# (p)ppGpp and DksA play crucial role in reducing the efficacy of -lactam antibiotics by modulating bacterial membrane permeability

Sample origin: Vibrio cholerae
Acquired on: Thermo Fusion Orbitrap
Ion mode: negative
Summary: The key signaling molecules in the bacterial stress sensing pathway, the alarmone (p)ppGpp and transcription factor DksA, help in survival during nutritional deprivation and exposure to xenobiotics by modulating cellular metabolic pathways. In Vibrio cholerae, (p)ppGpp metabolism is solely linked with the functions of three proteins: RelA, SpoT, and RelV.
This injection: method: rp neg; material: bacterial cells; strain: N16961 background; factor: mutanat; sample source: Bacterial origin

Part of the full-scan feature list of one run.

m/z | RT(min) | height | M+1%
423.0994 | 10.43 | 8.5e3 | -
134.8944 | 10.43 | 4.8e3 | -
501.1154 | 10.46 | 1.9e4 | -
427.1111 | 10.46 | 1.4e4 | -
986.6534 | 10.46 | 1.2e4 | -
420.9919 | 10.46 | 8.3e3 | -
173.0031 | 10.46 | 7.3e3 | -
371.2441 | 10.46 | 7.3e3 | -
272.9805 | 10.46 | 6.3e3 | -
497.0046 | 10.46 | 5.8e3 | -
327.1637 | 10.48 | 8.6e3 | -
333.0180 | 10.48 | 7.4e3 | -
344.9790 | 10.48 | 7.0e3 | -
287.0125 | 10.48 | 6.9e3 | -
235.0000 | 10.48 | 5.1e3 | -
320.9980 | 10.51 | 1.2e4 | -
141.0556 | 10.51 | 1.0e4 | -
451.0017 | 10.51 | 9.4e3 | -
182.9886 | 10.51 | 9.1e3 | -
699.0073 | 10.51 | 5.5e3 | -
313.2385 | 10.54 | 3.1e4 | -
377.2730 | 10.54 | 2.3e4 | -
279.0070 | 10.54 | 1.1e4 | -
712.4927 | 10.54 | 7.2e3 | -
447.0076 | 10.54 | 6.9e3 | -
428.9975 | 10.54 | 5.8e3 | -
597.0176 | 10.54 | 5.6e3 | -
298.9962 | 10.54 | 5.1e3 | -
775.5508 | 10.57 | 3.3e4 | 51
702.4721 | 10.57 | 2.7e4 | 37
784.5120 | 10.57 | 2.6e4 | 57
813.4904 | 10.57 | 2.5e4 | 37
824.4679 | 10.57 | 2.3e4 | -
619.4348 | 10.57 | 2.0e4 | 36
617.4192 | 10.57 | 1.6e4 | -
191.0137 | 10.57 | 1.4e4 | -
676.4930 | 10.57 | 1.1e4 | -
218.9886 | 10.57 | 1.1e4 | -
759.4432 | 10.57 | 9.5e3 | -
759.5188 | 10.57 | 8.5e3 | -
815.5060 | 10.57 | 8.4e3 | -
202.9937 | 10.57 | 7.7e3 | -
499.0028 | 10.57 | 6.8e3 | -
325.0092 | 10.57 | 6.6e3 | -
499.0199 | 10.57 | 6.5e3 | -
465.0177 | 10.57 | 6.5e3 | -
394.9948 | 10.57 | 6.4e3 | -
205.0294 | 10.57 | 6.4e3 | -
595.0215 | 10.57 | 6.2e3 | -
452.2784 | 10.57 | 6.0e3 | -
510.2920 | 10.57 | 5.8e3 | -
488.9978 | 10.57 | 5.7e3 | -
581.0230 | 10.57 | 5.6e3 | -
145.9307 | 10.57 | 5.4e3 | -
785.4589 | 10.60 | 3.1e4 | 43
394.1519 | 10.60 | 2.3e4 | -
746.4527 | 10.60 | 1.0e4 | 49
751.4878 | 10.60 | 9.4e3 | -
238.9950 | 10.60 | 8.1e3 | -
319.0387 | 10.60 | 7.5e3 | -
543.0080 | 10.60 | 7.4e3 | -
484.2766 | 10.60 | 7.3e3 | -
127.0147 | 10.60 | 7.3e3 | -
152.9968 | 10.60 | 7.2e3 | -
137.0355 | 10.60 | 6.9e3 | -
464.9980 | 10.60 | 6.8e3 | -
432.9918 | 10.60 | 6.3e3 | -
463.0216 | 10.60 | 6.0e3 | -
397.0105 | 10.60 | 5.9e3 | -
205.0094 | 10.60 | 5.6e3 | -
533.0421 | 10.60 | 5.5e3 | -
797.4382 | 10.60 | 5.1e3 | -
470.1977 | 10.63 | 1.3e4 | -
253.1446 | 10.63 | 9.6e3 | -
253.0106 | 10.63 | 6.2e3 | -
229.1082 | 10.63 | 5.6e3 | -
146.9873 | 10.63 | 5.3e3 | -
762.4391 | 10.66 | 2.9e4 | 34
418.9960 | 10.66 | 7.7e3 | -
271.2281 | 10.66 | 7.1e3 | -
248.9219 | 10.66 | 6.5e3 | -
311.2389 | 10.69 | 2.7e4 | -
371.1244 | 10.69 | 1.0e4 | -
311.1006 | 10.72 | 3.2e4 | 22
369.1273 | 10.72 | 2.6e4 | -
645.3270 | 10.72 | 2.3e4 | 44
441.1269 | 10.72 | 1.5e4 | -
515.1311 | 10.72 | 1.2e4 | -
623.3450 | 10.72 | 1.1e4 | -
549.2450 | 10.72 | 1.0e4 | -
335.1691 | 10.72 | 5.5e3 | -
437.1147 | 10.72 | 5.3e3 | -
396.1463 | 10.75 | 2.9e4 | -
314.1761 | 10.75 | 2.6e4 | -
183.0115 | 10.75 | 2.6e4 | -
343.1562 | 10.75 | 1.8e4 | -
309.7184 | 10.75 | 1.6e4 | -
77.9175 | 10.75 | 1.5e4 | -
276.1687 | 10.75 | 1.2e4 | -
407.2205 | 10.75 | 1.0e4 | -
425.1491 | 10.75 | 1.0e4 | -
311.4897 | 10.75 | 7.9e3 | -
431.5581 | 10.75 | 6.8e3 | -
312.6353 | 10.78 | 2.7e4 | -
309.7126 | 10.78 | 2.5e4 | -
311.2319 | 10.78 | 1.9e4 | -
311.2258 | 10.78 | 1.1e4 | -
327.1643 | 10.78 | 1.1e4 | -
91.0137 | 10.78 | 7.6e3 | -
689.4403 | 10.78 | 6.6e3 | -
974.6531 | 10.81 | 2.0e4 | 57
648.4611 | 10.81 | 1.5e4 | -
321.2103 | 10.81 | 9.9e3 | -
651.0265 | 10.81 | 5.9e3 | -
299.2596 | 10.84 | 2.8e4 | -
998.6542 | 10.84 | 1.8e4 | 68
356.9793 | 10.84 | 5.9e3 | -
383.3530 | 10.84 | 5.3e3 | -
674.4759 | 10.87 | 2.1e4 | 50
728.5239 | 10.87 | 2.0e4 | -
822.4525 | 10.87 | 1.5e4 | 35
158.0821 | 10.87 | 7.9e3 | -
342.9998 | 10.87 | 6.8e3 | -
581.5264 | 10.87 | 5.5e3 | -
561.0176 | 10.87 | 5.4e3 | -
246.9812 | 10.87 | 4.8e3 | -
433.0483 | 10.87 | 4.3e3 | -
545.0041 | 10.87 | 4.0e3 | -
749.4726 | 10.90 | 1.5e4 | -
268.9857 | 10.90 | 1.2e4 | -
91.0144 | 10.90 | 1.2e4 | -
389.2101 | 10.90 | 8.2e3 | -
744.4360 | 10.90 | 7.6e3 | -
598.5167 | 10.90 | 7.3e3 | 87
227.0113 | 10.90 | 7.0e3 | -
468.9923 | 10.90 | 6.4e3 | -
143.0348 | 10.90 | 6.4e3 | -
633.0361 | 10.90 | 6.2e3 | -
547.0209 | 10.90 | 6.2e3 | -
669.0171 | 10.90 | 6.2e3 | -
465.0178 | 10.90 | 6.0e3 | -
533.0415 | 10.90 | 5.6e3 | -
579.0073 | 10.90 | 5.3e3 | -
235.0000 | 10.90 | 5.2e3 | -
581.0053 | 10.90 | 5.2e3 | -
354.9834 | 10.90 | 4.8e3 | -
521.0047 | 10.90 | 4.6e3 | -
161.0454 | 10.90 | 4.5e3 | -
285.0170 | 10.90 | 4.2e3 | -
218.9883 | 10.93 | 1.1e4 | -
481.0122 | 10.93 | 7.8e3 | -
356.9990 | 10.93 | 6.8e3 | -
159.0662 | 10.93 | 6.8e3 | -
535.0011 | 10.93 | 6.6e3 | -
687.0077 | 10.93 | 6.1e3 | -
572.9980 | 10.93 | 6.1e3 | -
481.0294 | 10.93 | 5.3e3 | -
471.0076 | 10.93 | 5.0e3 | -
157.0869 | 10.93 | 4.8e3 | -
531.0264 | 10.93 | 4.8e3 | -
257.2123 | 10.96 | 1.6e4 | -
725.4724 | 10.96 | 1.4e4 | -
729.5273 | 10.96 | 9.1e3 | -
500.9990 | 10.96 | 9.0e3 | -
317.0032 | 10.96 | 7.9e3 | -
379.0009 | 10.96 | 7.6e3 | -
290.9878 | 10.96 | 7.3e3 | -
533.0051 | 10.96 | 6.2e3 | -
399.0262 | 10.96 | 5.6e3 | -
502.9951 | 10.96 | 5.6e3 | -
565.0107 | 10.96 | 5.6e3 | -
497.0241 | 10.96 | 5.5e3 | -
449.0052 | 10.96 | 5.2e3 | -
130.0508 | 10.96 | 5.0e3 | -
91.0116 | 10.96 | 4.9e3 | -
262.9762 | 10.99 | 4.2e3 | -
321.2206 | 11.02 | 2.2e4 | -
529.3056 | 11.02 | 2.0e4 | -
956.6650 | 11.02 | 9.3e3 | -
378.1569 | 11.02 | 9.1e3 | -
306.9826 | 11.02 | 5.0e3 | -
294.5204 | 11.05 | 1.9e4 | -
77.1402 | 11.05 | 1.9e4 | -
325.2512 | 11.05 | 1.3e4 | -
293.2375 | 11.05 | 1.0e4 | -
292.0111 | 11.05 | 3.6e3 | -
573.3319 | 11.08 | 9.9e3 | -
137.0355 | 11.08 | 5.8e3 | -
335.1901 | 11.08 | 5.0e3 | -
988.6693 | 11.11 | 2.4e4 | 57
323.6351 | 11.11 | 1.6e4 | -
798.4525 | 11.14 | 1.3e4 | -
136.8915 | 11.14 | 1.1e4 | -
81.4214 | 11.14 | 9.5e3 | -
700.4922 | 11.14 | 8.9e3 | -
439.1647 | 11.14 | 8.3e3 | -
186.9987 | 11.14 | 7.4e3 | -
410.2356 | 11.14 | 6.0e3 | -
651.3766 | 11.14 | 5.1e3 | -
461.1591 | 11.16 | 3.3e4 | -
